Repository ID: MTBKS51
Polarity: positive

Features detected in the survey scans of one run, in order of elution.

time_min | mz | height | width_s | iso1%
4.61 | 102.017 | 4.6e1 | 7 | -
4.65 | 503.191 | 8.5e1 | 3 | 27
4.65 | 186.959 | 7.6e1 | 86 | -
4.65 | 154.990 | 3.6e1 | 11 | -
4.66 | 207.142 | 4.3e1 | 3 | -
4.68 | 540.246 | 4.3e1 | 3 | -
4.69 | 219.101 | 8.8e1 | 4 | -
4.71 | 783.317 | 4.3e1 | 4 | 40
4.72 | 374.144 | 5.1e1 | 4 | -
4.72 | 512.213 | 3.3e1 | 5 | -
4.73 | 512.203 | 3.4e1 | 4 | -
4.74 | 111.984 | 3.8e1 | 42 | -
4.75 | 237.113 | 5.5e1 | 4 | -
4.76 | 154.993 | 3.2e1 | 17 | -
4.79 | 186.957 | 6.9e1 | 3 | -
4.79 | 457.111 | 5.5e1 | 5 | -
4.79 | 325.111 | 4.1e1 | 5 | -
4.79 | 472.071 | 4.1e1 | 3 | -
4.79 | 397.165 | 3.1e1 | 8 | -
4.79 | 473.076 | 2.9e1 | 4 | -
4.80 | 450.197 | 5.9e1 | 5 | -
4.80 | 112.017 | 2.8e1 | 21 | -
4.80 | 355.114 | 4.2e1 | 5 | -
4.80 | 155.073 | 3.6e1 | 4 | -
4.81 | 111.979 | 3.3e1 | 3 | -
4.83 | 102.014 | 4.7e1 | 23 | -
4.88 | 527.177 | 1.1e2 | 4 | -
4.89 | 633.108 | 9.8e1 | 4 | 42
4.89 | 363.068 | 9.1e1 | 4 | 21
4.89 | 987.210 | 8.5e1 | 3 | 44
4.89 | 1059.164 | 8.3e1 | 4 | 53
4.89 | 351.021 | 6.8e1 | 4 | -
4.89 | 739.091 | 5.8e1 | 4 | -
4.89 | 601.068 | 5.6e1 | 4 | -
4.89 | 327.072 | 5.5e1 | 4 | -
4.89 | 531.108 | 4.6e1 | 3 | -
4.89 | 499.083 | 3.6e1 | 4 | -
4.89 | 426.160 | 2.8e1 | 3 | -
4.90 | 1385.287 | 1.0e2 | 4 | -
4.90 | 517.132 | 1.0e2 | 4 | -
4.90 | 681.163 | 1.0e2 | 4 | 52
4.90 | 379.046 | 9.9e1 | 3 | -
4.90 | 699.192 | 9.5e1 | 4 | -
4.90 | 719.109 | 8.9e1 | 4 | -
4.90 | 503.119 | 6.6e1 | 4 | -
4.90 | 733.084 | 5.4e1 | 9 | -
4.90 | 367.017 | 3.8e1 | 4 | -
4.90 | 1413.259 | 3.8e1 | 4 | -
4.90 | 440.011 | 3.6e1 | 7 | -
4.90 | 1019.236 | 3.5e1 | 3 | -
4.90 | 547.144 | 2.7e1 | 3 | -
4.91 | 257.102 | 7.2e1 | 4 | -
4.91 | 412.011 | 6.9e1 | 4 | -
4.91 | 545.129 | 5.5e1 | 5 | -
4.91 | 147.046 | 5.4e1 | 5 | -
4.91 | 369.097 | 4.4e1 | 3 | -
4.91 | 331.121 | 3.8e1 | 3 | -
4.92 | 179.073 | 6.2e1 | 4 | -
4.92 | 229.977 | 6.2e1 | 10 | -
4.92 | 251.183 | 5.0e1 | 4 | -
4.92 | 326.062 | 4.7e1 | 6 | -
4.92 | 357.072 | 3.5e1 | 3 | -
4.92 | 419.157 | 3.4e1 | 5 | -
4.92 | 464.212 | 6.8e1 | 3 | -
4.93 | 469.181 | 8.6e1 | 4 | -
4.93 | 457.116 | 7.5e1 | 4 | -
4.93 | 365.169 | 5.5e1 | 3 | -
4.93 | 251.187 | 4.5e1 | 6 | -
4.97 | 397.011 | 7.3e1 | 5 | 23
4.97 | 738.093 | 4.5e1 | 4 | -
4.97 | 1128.118 | 2.8e1 | 4 | -
4.98 | 339.071 | 1.2e2 | 9 | -
4.98 | 363.070 | 1.1e2 | 5 | -
4.98 | 719.111 | 9.4e1 | 2 | 42
4.98 | 394.002 | 8.0e1 | 4 | -
4.98 | 396.006 | 6.0e1 | 4 | -
4.98 | 1046.232 | 4.9e1 | 4 | -
4.98 | 529.032 | 4.3e1 | 3 | -
4.98 | 207.422 | 3.2e1 | 4 | -
4.98 | 111.980 | 3.1e1 | 4 | -
4.98 | 707.136 | 3.0e1 | 5 | -
5.04 | 111.986 | 3.0e1 | 6 | -
5.07 | 341.141 | 3.7e1 | 4 | -
5.07 | 112.017 | 3.4e1 | 28 | -
5.08 | 102.017 | 4.4e1 | 12 | -
5.08 | 191.036 | 4.1e1 | 6 | -
5.08 | 154.993 | 4.1e1 | 5 | -
5.09 | 182.191 | 7.2e1 | 5 | -
5.10 | 559.202 | 4.3e1 | 4 | -
5.11 | 335.061 | 6.4e1 | 3 | -
5.11 | 541.195 | 2.8e1 | 6 | -
5.12 | 612.125 | 4.3e1 | 4 | 57
5.16 | 186.958 | 8.3e1 | 22 | -
5.17 | 141.962 | 6.5e1 | 6 | -
5.18 | 237.114 | 3.2e1 | 4 | -
5.18 | 325.106 | 2.8e1 | 3 | -
5.20 | 154.989 | 4.4e1 | 7 | -
5.21 | 238.099 | 4.8e1 | 4 | -
5.21 | 437.063 | 4.5e1 | 4 | -
5.21 | 188.109 | 3.6e1 | 4 | -
